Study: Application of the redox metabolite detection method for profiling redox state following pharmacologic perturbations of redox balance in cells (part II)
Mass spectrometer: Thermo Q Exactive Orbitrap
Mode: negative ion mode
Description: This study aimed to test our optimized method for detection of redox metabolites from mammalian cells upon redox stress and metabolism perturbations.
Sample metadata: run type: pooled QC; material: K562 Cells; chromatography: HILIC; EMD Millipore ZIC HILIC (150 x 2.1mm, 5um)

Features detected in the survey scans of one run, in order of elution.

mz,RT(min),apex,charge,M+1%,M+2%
286.923,18.69,7.3e4,-,-,-
244.906,18.69,4.1e4,-,-,-
382.867,18.69,3.6e4,-,-,-
310.878,18.69,3.5e4,-,-,-
328.880,18.72,1.1e5,-,-,-
291.895,18.72,9.6e4,-,-,-
434.844,18.72,7.4e4,-,-,-
304.901,18.72,5.5e4,-,-,-
500.816,18.72,5.4e4,-,-,-
300.894,18.72,3.9e4,-,-,-
111.020,18.72,3.3e4,-,-,-
250.921,18.74,4.5e4,-,-,-
135.030,18.76,1.9e5,-,-,-
336.889,18.76,1.3e5,-,-,-
364.874,18.76,9.9e4,-,-,-
397.860,18.76,9.3e4,-,-,-
344.878,18.76,6.6e4,-,-,-
450.842,18.76,6.5e4,-,-,-
462.849,18.76,5.1e4,2,41,-
670.758,18.76,4.2e4,-,-,-
194.082,18.76,3.8e4,-,-,-
524.830,18.76,3.7e4,-,-,-
412.887,18.76,3.5e4,-,-,-
356.885,18.78,1.1e5,2,23,-
409.868,18.78,9.2e4,2,29,-
417.856,18.78,6.2e4,-,-,-
478.858,18.78,5.9e4,-,-,-
436.845,18.78,5.5e4,-,-,-
458.859,18.78,3.9e4,-,-,-
564.792,18.78,3.8e4,-,-,-
333.899,18.78,3.7e4,-,-,-
303.903,18.80,1.0e5,-,-,-
311.892,18.80,8.2e4,-,-,-
376.866,18.80,8.1e4,-,-,-
370.873,18.80,7.5e4,-,-,-
396.862,18.80,7.0e4,-,-,-
389.871,18.80,6.3e4,2,31,-
495.835,18.80,6.2e4,-,-,-
556.808,18.80,6.1e4,-,-,-
515.831,18.80,6.0e4,1,26,-
